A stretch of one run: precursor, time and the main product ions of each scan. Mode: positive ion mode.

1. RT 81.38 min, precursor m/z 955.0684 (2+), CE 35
412.283(13.5)
613.488(13.9)
683.014(31.5)
683.806(14.7)
740.821(7.7)
801.234(9.7)
810.029(21.8)
810.913(10.6)
819.283(100.0)
820.152(18.8)
883.703(6.0)
935.606(7.8)
937.774(25.8)
1123.587(7.5)
1124.711(7.3)
1140.769(12.4)
1141.618(5.8)
1207.797(20.5)
1208.745(9.0)
1209.881(6.6)
1243.660(14.5)
1244.680(16.4)
1283.916(7.0)
1284.748(10.3)
1364.746(23.1)
1365.687(9.7)
1395.594(7.9)
1396.639(7.6)
1480.140(17.0)
1480.990(26.3)
1516.237(9.7)
1581.974(6.3)
1636.851(22.0)
1637.897(35.9)
1638.972(7.0)
1668.730(14.9)

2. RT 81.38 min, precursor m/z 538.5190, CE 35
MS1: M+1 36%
184.142(2.7)
449.272(2.4)
496.940(3.6)
502.482(7.5)
504.418(2.3)
520.452(100.0)
524.473(2.2)

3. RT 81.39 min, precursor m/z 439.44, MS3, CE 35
155.204(100.0)
183.530(13.8)
211.317(67.0)
229.085(35.1)
285.661(48.0)

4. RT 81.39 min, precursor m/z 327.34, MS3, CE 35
98.975(24.4)
127.216(24.8)
137.248(7.4)
154.961(100.0)

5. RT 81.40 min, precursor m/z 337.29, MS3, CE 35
117.006(36.9)
121.141(36.7)
133.224(29.5)
146.875(63.4)
163.330(31.3)
174.588(20.5)
175.346(32.8)
181.088(29.6)
203.199(16.4)
207.089(11.5)
231.235(75.0)
245.139(35.9)
263.371(100.0)
279.642(28.0)

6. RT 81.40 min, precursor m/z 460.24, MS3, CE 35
149.095(4.8)
154.987(10.1)
198.079(10.0)
210.157(6.0)
245.340(13.3)
253.118(15.9)
263.313(54.3)
304.886(15.5)
323.214(10.9)
343.488(5.2)
353.048(6.3)
399.181(10.6)
417.181(100.0)
424.403(5.9)
442.303(27.2)

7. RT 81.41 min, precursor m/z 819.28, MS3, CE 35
282.096(4.5)
311.019(8.1)
351.219(4.8)
378.446(20.2)
413.465(14.9)
414.210(5.9)
468.943(26.6)
509.334(8.4)
554.414(7.1)
591.178(22.1)
595.397(6.3)
596.364(13.4)
604.651(89.6)
621.027(11.3)
623.689(9.1)
665.879(68.1)
674.189(76.1)
682.943(100.0)
683.739(4.8)
736.102(22.3)
754.447(10.6)
801.336(30.6)

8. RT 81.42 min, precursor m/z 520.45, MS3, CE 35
247.379(4.7)
263.551(6.1)
264.285(100.0)
276.803(2.8)
282.241(2.4)
353.159(2.2)
416.464(2.5)
490.431(9.1)
502.443(61.5)

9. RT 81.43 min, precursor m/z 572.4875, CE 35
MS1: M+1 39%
299.271(15.8)
327.369(56.9)
355.331(16.8)
383.404(28.1)
411.461(23.7)
439.490(100.0)
554.588(3.9)

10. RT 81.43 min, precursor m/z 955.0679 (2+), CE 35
412.142(6.1)
430.369(10.3)
590.435(8.9)
604.572(6.1)
656.470(9.2)
674.055(12.7)
683.232(41.8)
744.819(7.3)
757.448(9.3)
801.745(8.3)
810.547(24.6)
818.942(100.0)
819.642(29.9)
859.728(6.4)
935.593(12.3)
937.023(22.2)
937.772(20.0)
969.635(7.5)
1011.547(5.6)
1083.830(12.0)
1123.597(14.5)
1140.630(7.5)
1207.575(9.1)
1243.777(13.0)
1283.703(15.1)
1365.175(37.4)
1395.780(7.1)
1480.109(20.5)
1480.961(18.4)
1517.033(12.5)
1636.965(37.0)
1637.887(26.2)
1668.171(16.2)
1669.097(7.2)
1900.696(5.5)
1903.081(12.3)

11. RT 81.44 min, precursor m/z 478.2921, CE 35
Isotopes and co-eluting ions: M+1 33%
263.317(3.2)
337.308(100.0)
417.125(3.4)
460.254(85.0)

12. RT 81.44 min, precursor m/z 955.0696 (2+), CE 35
412.189(9.1)
604.578(12.8)
614.184(9.1)
622.629(21.0)
674.562(11.5)
683.214(40.6)
740.582(20.9)
741.478(8.5)
800.923(10.4)
802.009(17.9)
810.279(23.5)
810.964(9.8)
819.316(100.0)
820.039(13.7)
882.557(10.1)
921.584(10.0)
937.661(21.5)
1156.950(9.5)
1207.702(11.3)
1209.632(8.3)
1243.585(9.1)
1244.642(13.5)
1284.755(29.9)
1364.561(14.4)
1365.679(14.9)
1366.752(9.3)
1480.754(36.9)
1482.005(19.4)
1636.784(13.7)
1637.772(45.4)
1638.771(11.9)
1668.833(20.4)
1669.809(9.7)
1878.573(17.1)
1897.103(13.1)
1898.605(14.8)

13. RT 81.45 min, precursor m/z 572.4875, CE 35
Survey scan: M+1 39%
299.271(20.7)
300.375(6.9)
327.299(57.2)
328.276(22.6)
355.394(8.0)
356.398(8.7)
383.380(34.8)
384.405(14.5)
411.491(26.2)
412.451(17.0)
439.373(100.0)
440.496(45.5)
513.963(3.1)
555.480(2.4)

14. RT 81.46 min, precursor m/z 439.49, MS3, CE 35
137.271(87.2)
154.929(32.0)
165.205(51.7)
182.748(100.0)
210.841(43.3)
211.516(27.5)

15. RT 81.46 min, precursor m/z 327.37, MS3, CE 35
98.828(23.7)
111.040(6.0)
127.161(12.4)
154.878(100.0)

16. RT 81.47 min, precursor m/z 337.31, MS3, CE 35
96.894(24.7)
111.284(16.3)
118.803(16.5)
124.966(19.8)
136.902(34.8)
148.995(21.2)
151.169(13.1)
155.127(19.9)
161.100(68.2)
163.192(13.1)
165.334(9.9)
171.242(15.7)
175.150(45.5)
199.291(38.2)
221.257(15.4)
245.245(100.0)
261.312(29.1)
301.503(21.1)
319.678(13.1)

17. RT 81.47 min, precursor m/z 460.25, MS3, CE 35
124.668(6.4)
155.072(8.0)
227.466(3.7)
259.125(5.0)
263.353(100.0)
277.256(16.0)
306.458(5.3)
362.642(10.9)
376.612(3.4)
404.807(5.7)
417.068(54.1)
430.945(6.3)
442.222(22.4)

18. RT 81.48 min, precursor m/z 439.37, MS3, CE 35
137.088(6.2)
139.067(14.9)
155.168(35.6)
183.163(19.5)
211.019(100.0)
221.121(12.1)
239.070(10.9)

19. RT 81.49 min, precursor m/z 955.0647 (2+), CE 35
604.648(11.7)
605.322(11.6)
626.245(10.0)
674.505(15.3)
683.078(34.4)
720.666(7.7)
744.600(11.1)
810.141(15.3)
814.559(7.9)
819.219(100.0)
936.943(14.2)
937.635(7.7)
1026.995(7.5)
1105.609(9.9)
1123.270(11.6)
1140.295(29.2)
1141.467(8.8)
1207.714(31.9)
1208.716(10.5)
1283.685(10.6)
1364.663(30.4)
1365.767(15.0)
1395.750(23.7)
1396.610(11.0)
1480.783(22.8)
1620.330(7.3)
1636.570(23.5)
1637.492(33.2)
1638.227(17.2)
1667.758(24.1)
1668.905(8.1)
1827.328(10.7)
1867.755(15.0)
1887.620(8.8)
1902.850(33.3)
1907.145(24.0)

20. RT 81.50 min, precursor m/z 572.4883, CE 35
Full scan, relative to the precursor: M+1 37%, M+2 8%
187.035(4.0)
299.200(21.7)
300.233(14.0)
311.056(2.0)
328.311(34.9)
355.419(13.5)
365.159(4.2)
383.374(32.3)
384.324(44.8)
387.291(5.9)
397.208(10.0)
411.303(26.3)
412.436(20.6)
426.766(2.8)
430.423(4.6)
432.061(2.1)
439.480(100.0)
440.370(69.5)
454.800(8.0)
468.399(2.5)
537.080(5.3)
550.525(3.5)
555.389(5.3)
563.818(3.4)

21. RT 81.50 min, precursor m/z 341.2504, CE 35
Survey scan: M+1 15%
247.307(3.9)
323.333(100.0)

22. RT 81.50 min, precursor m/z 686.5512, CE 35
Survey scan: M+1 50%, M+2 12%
258.887(5.1)
272.339(9.9)
300.942(6.5)
355.365(50.0)
383.403(4.7)
397.414(17.4)
400.252(6.9)
423.170(7.3)
426.291(15.6)
431.228(3.2)
465.476(13.3)
514.604(22.5)
521.382(10.0)
538.300(30.4)
539.879(17.8)
541.571(6.5)
543.861(12.1)
549.528(56.1)
555.690(7.9)
563.591(19.4)
567.829(26.2)
597.640(26.4)
608.584(8.3)
630.071(8.8)
637.277(32.7)
650.703(4.4)
655.008(4.4)
665.464(20.9)
667.570(3.3)
668.657(100.0)

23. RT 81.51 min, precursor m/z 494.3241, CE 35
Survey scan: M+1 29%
184.081(100.0)
265.257(2.4)
342.793(2.6)
350.008(10.1)
365.328(2.5)
379.656(8.1)
391.334(4.2)
458.226(10.1)
463.331(4.5)
466.355(10.7)
476.396(92.7)
477.675(4.1)
484.958(13.0)

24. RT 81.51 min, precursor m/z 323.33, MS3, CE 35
95.051(2.3)
100.880(5.3)
105.185(6.3)
106.936(10.3)
121.116(3.5)
123.088(4.2)
124.770(2.9)
129.098(5.3)
130.760(6.1)
132.676(3.8)
134.995(3.3)
141.127(3.5)
146.964(5.5)
154.964(8.0)
156.906(5.4)
160.946(7.6)
169.123(5.7)
175.069(6.3)
177.476(5.6)
183.186(32.1)
189.214(14.8)
197.196(34.5)
202.969(2.3)
209.333(5.0)
211.077(21.4)
217.220(11.0)
225.111(5.7)
237.239(2.7)
241.140(3.1)
247.242(47.9)
281.209(13.2)
285.116(18.5)
305.354(100.0)
307.416(4.4)

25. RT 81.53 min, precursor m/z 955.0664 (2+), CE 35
325.285(8.9)
604.465(9.3)
622.445(7.9)
664.557(7.7)
683.057(22.5)
744.628(18.0)
802.136(11.5)
810.020(9.7)
810.712(10.3)
819.198(100.0)
824.776(12.9)
927.141(9.1)
936.849(8.6)
938.345(10.4)
1026.697(9.5)
1027.672(7.7)
1083.443(10.1)
1141.098(7.9)
1141.921(7.8)
1207.720(29.3)
1243.750(20.9)
1364.586(17.1)
1479.892(25.0)
1480.666(9.1)
1636.805(43.8)
1637.828(29.7)
1667.876(23.9)
1832.506(9.1)
1869.583(40.8)
1879.402(33.6)
1892.223(25.6)
1894.432(10.4)
1897.833(8.6)
1901.606(14.7)
1908.344(29.3)
1910.480(16.1)

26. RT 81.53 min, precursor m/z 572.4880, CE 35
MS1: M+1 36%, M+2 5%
283.285(4.7)
299.279(40.2)
300.344(11.7)
307.686(2.1)
319.064(2.3)
326.674(3.3)
327.292(54.1)
328.340(31.3)
355.357(20.4)
356.077(3.7)
383.296(40.8)
384.420(24.7)
411.359(31.1)
412.361(26.5)
427.359(2.4)
439.363(100.0)
440.365(93.0)
441.698(2.8)
454.511(3.5)
455.519(3.2)
555.182(7.4)

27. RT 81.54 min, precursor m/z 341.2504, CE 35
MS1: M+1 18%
108.988(2.2)
135.086(2.7)
231.217(2.3)
247.157(3.1)
305.250(3.8)
323.335(100.0)

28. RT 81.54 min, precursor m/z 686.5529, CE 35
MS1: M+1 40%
209.238(8.8)
262.321(12.8)
354.955(19.6)
383.458(100.0)
407.435(30.7)
411.385(26.4)
426.422(8.2)
504.370(6.1)
520.515(6.2)
538.396(7.2)
545.174(11.0)
549.710(31.9)
555.954(17.6)
571.540(9.9)
584.900(40.0)
631.974(78.1)
636.994(8.9)
654.200(14.2)

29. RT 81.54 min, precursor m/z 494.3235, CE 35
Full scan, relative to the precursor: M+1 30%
170.881(3.6)
184.064(93.0)
285.816(2.0)
344.801(3.4)
424.426(5.6)
436.664(2.5)
466.239(3.6)
475.822(11.5)
476.481(100.0)
477.456(2.4)

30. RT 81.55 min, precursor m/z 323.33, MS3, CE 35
94.988(2.9)
108.895(7.8)
114.874(3.3)
121.219(3.4)
131.263(5.2)
139.945(6.8)
142.903(7.1)
149.178(5.5)
158.971(4.7)
160.698(7.4)
163.181(2.7)
166.847(3.2)
168.992(6.9)
171.028(18.0)
173.044(9.0)
177.349(11.3)
183.182(26.7)
185.226(2.9)
189.073(5.9)
197.240(15.6)
199.021(10.3)
201.348(3.8)
205.098(6.5)
209.176(9.6)
213.077(4.7)
223.169(6.3)
227.059(8.4)
245.184(22.7)
247.237(32.9)
253.220(14.3)
255.272(5.2)
267.473(21.4)
277.260(5.6)
281.403(7.6)
295.423(6.2)
305.292(100.0)

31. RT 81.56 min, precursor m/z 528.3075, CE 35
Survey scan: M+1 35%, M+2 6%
387.329(100.0)
510.430(6.7)

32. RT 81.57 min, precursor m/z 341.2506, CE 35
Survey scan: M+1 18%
217.075(2.0)
231.063(2.3)
247.228(2.5)
323.277(100.0)

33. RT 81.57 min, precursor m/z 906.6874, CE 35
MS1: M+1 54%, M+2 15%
372.236(4.7)
373.331(13.4)
455.417(16.3)
533.645(13.3)
564.719(46.0)
582.554(100.0)
616.797(5.4)
675.414(19.1)
707.165(11.6)
711.754(7.7)
743.546(3.5)
744.681(17.6)
746.269(18.1)
749.946(18.0)
760.246(11.2)
767.488(16.7)
770.855(53.2)
783.348(7.7)
818.482(11.5)
821.675(3.9)
836.619(5.8)
840.473(9.4)
861.158(8.2)
870.532(3.9)
877.310(6.3)
888.608(37.3)

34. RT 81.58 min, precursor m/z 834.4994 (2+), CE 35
347.197(4.1)
445.057(4.5)
468.394(3.7)
477.532(4.1)
487.878(4.3)
503.179(10.6)
604.518(55.1)
605.670(5.0)
609.271(3.8)
611.576(4.7)
649.698(8.3)
680.266(5.6)
689.361(14.4)
690.281(13.5)
724.153(7.2)
728.345(8.9)
740.661(100.0)
741.636(3.7)
807.165(4.5)
816.817(33.8)
899.305(5.9)
917.415(5.5)
1002.694(8.9)
1011.912(3.9)
1123.331(7.2)
1124.278(12.5)
1124.958(8.4)
1135.453(5.9)
1191.516(8.0)
1283.753(5.5)
1309.882(6.6)
1377.782(9.5)
1395.727(69.7)
1396.644(45.9)
1479.792(14.6)
1531.920(12.6)

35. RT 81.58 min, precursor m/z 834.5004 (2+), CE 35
383.323(8.5)
451.417(8.4)
490.139(4.5)
493.105(9.1)
511.482(6.4)
553.222(6.8)
553.859(5.1)
562.369(19.1)
597.894(6.2)
604.425(94.7)
672.691(7.1)
678.656(5.2)
689.434(23.8)
699.201(12.9)
728.428(4.9)
740.491(100.0)
744.555(5.1)
767.479(10.5)
807.697(5.1)
813.028(19.2)
815.102(13.0)
816.029(5.1)
816.754(12.1)
911.180(5.1)
935.291(5.9)
1057.874(11.4)
1123.601(26.6)
1171.772(4.6)
1189.646(6.5)
1204.293(5.9)
1207.572(22.7)
1256.939(5.8)
1274.317(4.4)
1377.762(6.0)
1395.613(53.9)
1668.666(8.2)

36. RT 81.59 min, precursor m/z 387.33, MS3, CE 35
114.789(55.9)
116.894(15.5)
119.119(18.0)
122.858(45.6)
128.879(41.1)
133.159(32.2)
137.081(36.6)
141.936(27.7)
143.625(19.7)
149.365(28.8)
155.205(22.4)
156.997(36.3)
159.309(40.6)
172.854(50.8)
175.204(19.6)
177.066(30.1)
178.227(8.4)
187.193(50.0)
197.279(25.9)
199.116(14.5)
211.467(41.2)
213.176(100.0)
239.402(19.4)
241.496(26.5)
273.441(12.7)
277.059(22.6)
345.291(11.8)

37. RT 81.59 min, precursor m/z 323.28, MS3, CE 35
105.009(6.1)
107.031(9.9)
119.104(6.5)
121.047(14.9)
129.011(5.9)
130.956(6.7)
135.210(10.6)
149.236(20.7)
157.029(7.1)
159.146(7.3)
163.211(16.7)
167.081(9.1)
169.028(21.3)
170.936(30.4)
177.193(6.0)
182.955(14.2)
189.072(6.6)
194.947(6.9)
197.085(24.8)
199.331(5.9)
203.045(17.3)
213.294(6.9)
217.299(18.3)
223.190(21.9)
241.133(11.3)
245.142(45.2)
245.847(10.9)
247.313(67.4)
253.242(12.5)
267.266(6.7)
277.386(25.2)
279.155(7.8)
281.379(15.8)
287.266(18.3)
295.308(32.5)
305.299(100.0)

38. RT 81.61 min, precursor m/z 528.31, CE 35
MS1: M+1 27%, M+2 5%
387.393(100.0)
510.336(6.1)

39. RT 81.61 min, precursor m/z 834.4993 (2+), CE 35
336.449(4.8)
367.102(5.7)
465.424(5.1)
480.545(4.5)
536.332(8.4)
553.547(11.9)
574.685(7.0)
581.452(4.5)
604.654(35.2)
605.828(8.6)
675.429(6.8)
689.619(16.3)
698.371(46.3)
699.197(10.7)
729.546(7.1)
740.837(100.0)
796.608(5.6)
798.486(5.4)
816.452(14.0)
819.662(5.3)
820.723(12.7)
916.781(6.7)
935.274(12.1)
1002.659(6.5)
1012.094(5.3)
1123.496(15.5)
1124.606(12.6)
1135.490(4.9)
1155.610(14.9)
1207.688(13.4)
1274.771(9.0)
1275.886(4.4)
1395.677(68.5)
1396.815(22.1)
1481.068(4.5)
1601.336(4.8)

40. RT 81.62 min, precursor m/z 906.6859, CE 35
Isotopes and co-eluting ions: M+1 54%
423.438(2.8)
439.223(3.3)
502.340(13.0)
535.641(2.2)
558.476(6.0)
564.721(13.4)
582.647(100.0)
593.401(2.1)
616.773(3.9)
678.487(4.1)
721.754(7.3)
730.795(3.0)
744.465(7.9)
747.371(2.2)
770.639(15.9)
800.865(3.3)
818.959(9.9)
830.679(8.6)
832.423(2.7)
845.104(3.8)
854.357(4.1)
888.061(4.2)
889.295(9.6)

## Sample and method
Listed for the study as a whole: food metagenome, blank sample
Acquired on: LTQ-FT (Thermo Fisher Scientific)
Sample: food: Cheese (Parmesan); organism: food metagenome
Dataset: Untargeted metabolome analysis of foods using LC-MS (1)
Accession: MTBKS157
